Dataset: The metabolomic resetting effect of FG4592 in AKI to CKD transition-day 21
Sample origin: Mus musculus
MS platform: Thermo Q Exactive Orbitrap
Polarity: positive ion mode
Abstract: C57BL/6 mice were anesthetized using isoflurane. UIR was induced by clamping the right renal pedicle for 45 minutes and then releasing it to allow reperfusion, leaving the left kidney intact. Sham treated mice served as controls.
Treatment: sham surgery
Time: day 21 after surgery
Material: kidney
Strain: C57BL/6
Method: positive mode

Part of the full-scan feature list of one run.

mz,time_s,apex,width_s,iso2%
247.1,337,2.1e6,11,-
251.1,337,9.0e5,6,-
151.1,337,5.8e5,12,-
128.1,338,1.2e6,8,-
298.1,338,1.1e6,6,-
190.1,338,9.9e5,8,-
158.1,338,6.4e5,33,-
272.2,338,6.1e5,6,-
143.0,338,3.9e5,42,-
250.1,340,3.5e6,6,3
171.1,340,2.1e6,25,-
123.1,340,1.6e6,5,-
274.2,340,3.8e5,18,-
99.1,340,2.8e5,25,-
174.1,340,2.8e5,48,-
179.1,340,2.6e5,43,-
205.1,341,2.6e6,24,-
166.1,341,1.8e6,8,-
144.1,341,1.2e6,13,-
136.1,341,8.7e5,15,-
138.1,341,7.4e5,12,-
153.0,341,6.6e5,7,-
222.1,341,6.0e5,21,-
367.1,341,6.0e5,9,-
146.1,341,4.3e5,40,-
155.1,341,2.3e5,18,-
83.1,343,1.6e6,38,-
118.1,343,7.8e5,4,-
209.1,343,3.3e5,12,-
149.1,344,4.0e6,7,-
166.1,344,2.2e6,4,12
199.2,344,1.7e6,16,-
190.1,344,7.0e5,7,-
114.1,344,7.0e5,13,-
217.2,344,4.6e5,28,-
278.1,344,4.2e5,10,-
133.1,344,3.3e5,19,-
277.1,344,2.7e5,13,-
170.1,344,2.1e5,28,-
103.1,345,3.6e6,7,-
207.1,345,2.1e6,7,-
224.1,345,1.2e6,21,-
148.1,345,6.5e5,7,-
221.1,345,6.2e5,6,-
107.1,345,5.5e5,18,-
114.1,345,5.4e5,21,-
88.1,345,4.0e5,125,-
182.1,345,3.0e5,13,-
232.2,345,2.7e5,6,-
188.1,345,2.1e5,7,-
310.1,347,2.8e6,7,-
444.2,347,2.5e6,7,-
207.1,347,2.0e6,12,-
144.1,347,1.6e6,9,-
190.1,347,1.3e6,6,-
107.0,347,1.2e6,7,-
162.1,347,1.1e6,6,-
93.1,347,9.1e5,10,-
361.1,347,7.9e5,6,-
91.1,347,7.8e5,6,-
373.5,347,7.1e5,6,-
350.1,347,6.7e5,6,-
90.5,347,6.3e5,9,-
281.2,347,4.2e5,15,-
112.0,347,4.0e5,16,-
112.1,347,4.0e5,33,-
266.0,347,3.7e5,6,-
165.1,347,3.0e5,12,-
137.0,348,3.6e6,10,-
230.1,348,1.1e6,10,-
156.0,348,1.1e6,9,-
304.2,348,9.6e5,6,-
208.1,348,7.6e5,10,-
262.2,348,6.0e5,7,-
154.1,348,2.8e5,6,-
409.1,348,2.8e5,9,-
177.1,348,2.8e5,9,-
211.1,348,2.8e5,27,-
354.1,348,2.7e5,7,-
290.2,350,3.9e6,7,-
267.1,350,3.8e6,6,-
199.2,350,1.5e6,6,-
136.1,350,8.4e5,6,-
237.1,350,6.3e5,6,-
172.1,350,5.2e5,7,-
221.1,350,5.0e5,33,-
237.2,350,3.9e5,16,-
90.5,350,3.9e5,9,-
99.0,350,3.0e5,9,-
285.1,350,2.5e5,13,-
280.2,351,4.0e6,12,-
167.1,351,3.3e6,4,-
205.1,351,2.4e6,6,-
171.1,351,2.2e6,4,-
240.1,351,1.6e6,7,-
128.1,351,1.4e6,11,-
129.1,351,1.1e6,7,-
190.0,351,1.1e6,13,-
398.1,351,1.1e6,9,-
325.2,351,8.1e5,47,-
222.1,351,2.9e5,7,-
155.1,351,2.5e5,26,-
170.1,351,2.4e5,25,-
176.1,351,2.3e5,38,-
174.1,351,2.2e5,23,-
123.1,353,1.5e6,21,-
130.1,353,8.0e5,21,-
405.2,353,3.6e5,6,-
119.1,353,3.5e5,13,-
125.1,353,2.7e5,10,-
179.1,353,2.6e5,18,-
139.1,353,2.6e5,23,-
137.1,353,2.2e5,15,-
146.1,354,1.7e6,4,-
302.2,354,1.4e6,6,-
144.1,354,9.8e5,4,-
223.1,354,4.9e5,20,-
423.2,354,4.8e5,7,-
129.1,354,4.0e5,18,-
99.1,354,3.1e5,29,-
311.1,356,1.5e6,8,-
146.1,356,1.0e6,11,-
127.1,356,7.2e5,9,-
114.1,356,5.4e5,29,-
133.1,356,3.3e5,9,-
251.1,356,2.6e5,8,-
182.1,356,2.4e5,12,-
129.1,357,7.6e5,6,-
138.1,357,5.2e5,18,-
297.1,357,3.6e5,6,-
230.1,357,2.4e5,8,-
334.2,357,2.3e5,14,-
137.0,359,3.2e6,6,-
280.1,359,2.6e6,6,-
194.1,359,1.2e6,24,-
126.1,359,9.0e5,307,-
224.1,359,8.4e5,18,-
153.0,359,7.1e5,60,-
114.1,359,6.6e5,18,-
158.1,359,5.5e5,15,-
160.1,359,3.3e5,60,-
154.0,359,3.0e5,48,-
110.5,359,2.3e5,15,-
181.1,359,2.1e5,9,-
195.1,360,2.1e6,6,-
240.2,360,2.0e6,6,-
127.0,360,1.7e6,36,-
312.1,360,9.7e5,6,-
252.1,360,9.3e5,6,-
217.1,360,6.4e5,8,-
273.2,360,5.9e5,9,-
227.1,360,4.7e5,6,-
158.1,360,4.6e5,17,-
160.1,360,3.8e5,29,-
125.1,360,3.4e5,50,-
180.1,360,3.1e5,9,-
169.1,360,2.8e5,18,-
171.1,360,2.7e5,18,-
153.0,360,2.2e5,82,-
168.1,360,2.2e5,14,-
342.1,362,2.6e6,6,-
205.1,362,2.4e6,14,-
382.1,362,1.5e6,9,-
145.0,362,1.4e6,58,-
128.1,362,1.3e6,6,-
250.0,362,4.8e5,8,-
151.1,362,4.1e5,21,-
187.1,362,2.8e5,5,-
155.0,363,2.3e6,6,-
184.1,363,1.1e6,6,-
144.1,363,1.0e6,12,-
220.1,363,6.3e5,11,-
258.1,363,5.2e5,6,-
185.1,363,3.4e5,83,-
211.1,363,2.6e5,12,-
202.1,365,2.5e6,8,-
116.1,365,1.4e6,53,-
136.1,365,8.0e5,27,-
391.3,365,7.3e5,17,-
188.1,365,3.4e5,12,-
154.1,365,2.7e5,46,-
462.2,365,2.5e5,9,-
153.1,365,2.4e5,60,-
161.1,365,2.2e5,14,-
324.2,366,3.5e6,20,-
184.2,366,1.2e6,6,-
318.2,366,9.4e5,5,-
144.1,366,8.5e5,17,-
132.1,366,4.8e5,21,-
142.1,366,3.1e5,45,-
98.1,366,2.6e5,15,-
320.2,366,2.3e5,5,-
137.0,368,3.0e6,6,5
485.4,368,2.6e6,5,-
166.1,368,2.5e6,17,-
199.2,368,1.8e6,48,-
111.1,368,1.4e6,11,-
113.0,368,1.4e6,6,-
104.1,368,1.2e6,77,-
129.1,368,1.1e6,12,-
243.7,368,9.2e5,5,-
196.1,368,4.6e5,11,-
217.2,368,3.9e5,26,-
210.1,368,2.2e5,5,-
243.2,369,2.5e6,6,-
102.1,369,1.7e6,11,-
190.0,369,1.4e6,26,24
260.1,369,7.8e5,8,-
393.2,369,6.5e5,6,-
340.7,369,5.8e5,5,-
158.1,369,4.9e5,12,-
203.1,369,3.3e5,8,-
205.1,371,2.2e6,9,-
98.5,371,1.5e6,387,-
224.1,371,7.6e5,6,-
209.1,371,6.6e5,8,-
189.1,371,4.9e5,6,-
178.1,371,4.7e5,5,-
110.5,371,2.5e5,11,-
171.1,373,2.0e6,6,-
130.1,373,6.6e5,24,-
223.1,373,5.1e5,14,-
107.1,373,4.8e5,23,-
90.5,373,3.1e5,18,-
206.1,373,3.0e5,6,-
169.1,373,2.9e5,23,-
170.1,374,3.0e6,6,-
102.0,374,5.8e5,23,-
232.2,375,1.1e6,6,-
423.2,375,7.3e5,7,-
167.0,375,4.4e5,42,-
187.1,375,3.4e5,17,-
179.1,375,2.3e5,20,-
113.0,377,1.6e6,24,-
123.1,377,1.4e6,16,-
128.1,377,1.1e6,6,-
301.1,377,9.2e5,103,-
260.1,377,8.2e5,6,-
114.1,377,5.7e5,17,-
247.1,377,3.5e5,9,-
182.1,377,2.6e5,27,-
261.1,377,2.6e5,9,-
168.1,377,2.5e5,13,-
174.1,377,2.3e5,26,-
155.0,378,3.2e6,6,-
102.1,378,1.9e6,11,-
200.0,378,1.7e6,70,-
127.0,378,1.7e6,39,-
166.1,378,1.4e6,7,-
144.1,378,1.0e6,20,-
237.1,378,7.0e5,6,-
255.1,378,7.0e5,6,-
114.1,378,6.5e5,13,-
140.1,378,3.9e5,58,-
211.1,378,2.9e5,13,-
120.1,378,2.6e5,41,-
110.5,378,2.6e5,7,-
185.1,378,2.4e5,33,-
139.0,378,2.1e5,33,-
171.1,380,2.2e6,18,4
128.1,380,1.3e6,13,-
136.1,380,8.6e5,12,-
194.1,380,8.2e5,13,-
229.1,380,7.5e5,7,-
224.1,380,6.9e5,10,-
171.1,380,3.6e5,36,-
208.1,380,2.6e5,15,-
139.0,380,2.6e5,42,-
100.1,380,2.4e5,26,-
200.2,380,2.1e5,13,-
170.0,381,1.5e6,390,-
158.0,381,3.1e5,345,-
205.1,383,2.4e6,21,-
111.1,383,1.5e6,37,-
172.0,383,1.0e6,308,-
301.1,383,9.8e5,11,-
194.1,383,5.5e5,9,-
157.0,383,3.3e5,61,-
154.0,383,2.3e5,18,-
200.2,383,2.3e5,6,-
280.2,384,3.8e6,18,-
244.2,384,1.7e6,9,-
114.1,384,6.4e5,11,-
121.0,384,5.3e5,216,-
223.1,384,5.0e5,17,-
122.1,384,4.1e5,6,-
90.5,384,3.9e5,15,-
129.1,384,3.5e5,15,-
101.1,386,1.7e6,9,-
113.0,386,1.5e6,6,-
144.1,386,8.8e5,6,-
258.2,386,6.2e5,5,-
115.0,386,5.0e5,163,-
158.1,386,4.7e5,41,-
144.1,386,3.6e5,6,-
137.0,387,2.9e6,11,-
304.2,387,2.5e6,6,-
128.1,387,1.2e6,27,-
224.1,387,7.8e5,6,21
89.5,387,2.5e5,75,-
100.1,387,2.3e5,29,-
601.3,387,2.3e5,8,-
260.1,389,1.5e6,6,-
123.1,389,1.5e6,22,-
129.1,389,1.1e6,18,-
164.0,389,5.9e5,6,-
187.1,389,3.2e5,9,-
128.1,389,3.1e5,18,-
169.1,389,2.7e5,17,-
211.1,389,2.6e5,17,-
220.1,389,2.4e5,22,-
136.1,390,1.9e6,9,-
299.1,390,1.9e6,5,-
190.0,390,1.5e6,18,-
367.1,390,1.3e6,8,-
300.1,390,8.3e5,5,-
146.1,390,4.3e5,61,-
129.1,390,3.8e5,12,-
112.0,390,2.9e5,54,-
221.2,392,2.9e6,9,-
129.1,392,9.4e5,19,-
239.1,392,8.7e5,6,-
314.2,392,7.5e5,8,-
167.0,392,3.9e5,20,-
133.1,392,3.6e5,11,-
148.0,392,3.5e5,6,-
90.5,392,3.4e5,14,-
193.1,392,3.0e5,9,-
110.5,392,2.6e5,12,-
179.1,392,2.5e5,11,-
195.1,392,2.4e5,14,-
256.9,394,2.8e6,5,-
384.8,394,2.2e6,5,-
385.3,394,8.9e5,5,-
470.1,394,7.5e5,6,-
152.1,394,2.9e5,18,-
186.1,394,2.9e5,8,-
204.1,394,2.6e5,9,-
168.1,394,2.2e5,20,-
185.1,394,2.1e5,11,-
171.1,395,2.1e6,9,-
304.2,395,1.8e6,6,-
229.2,395,1.7e6,11,-
137.1,395,2.6e5,17,-
349.7,395,2.4e5,9,-
304.2,397,2.6e6,6,-
190.1,397,1.4e6,9,-
206.1,397,3.0e5,6,-
261.1,398,2.8e6,5,-
407.2,398,9.5e5,6,-
115.1,398,2.1e5,9,-
325.2,400,6.5e5,13,-
107.1,400,4.8e5,30,-
128.1,400,3.4e5,11,-
171.1,400,3.1e5,12,-
293.2,400,3.1e5,6,-
187.1,400,3.0e5,7,-
585.4,400,2.8e5,6,-
374.0,401,1.7e6,6,-
190.0,401,1.6e6,13,-
206.0,401,1.4e6,6,-
144.1,401,9.1e5,4,-
223.1,401,5.4e5,35,-
281.2,401,3.5e5,10,-
132.1,403,3.5e6,4,-
118.1,403,3.3e6,4,-
171.1,403,2.0e6,10,-
199.2,403,1.8e6,11,-
254.2,403,1.4e6,6,-
374.2,403,1.0e6,7,-
224.1,403,9.7e5,13,-
142.1,403,5.5e5,7,-
151.1,403,4.4e5,19,-
152.1,403,3.5e5,4,-
133.1,403,3.1e5,10,-
163.0,403,2.7e5,170,-
168.1,403,2.7e5,13,-
174.1,403,2.6e5,22,-
279.2,403,2.6e5,7,-
137.1,403,2.4e5,11,-
499.0,403,2.2e5,7,-
176.1,403,2.2e5,31,-
337.1,404,2.8e6,6,-
409.2,404,2.5e6,4,-
170.1,404,2.0e6,6,-
160.1,404,1.7e6,4,-
209.1,404,1.6e6,7,16
130.1,404,1.5e6,8,-
143.0,404,9.3e5,152,-
227.1,404,6.9e5,6,-
217.2,404,4.7e5,16,-
130.1,404,4.3e5,7,-
279.7,404,4.3e5,7,-
138.1,404,4.3e5,7,-
83.1,405,3.5e6,65,-
146.1,405,3.4e6,4,-
241.1,405,1.8e6,4,-
171.1,405,1.8e6,8,-
141.0,405,1.6e6,4,-
478.2,405,1.0e6,4,-
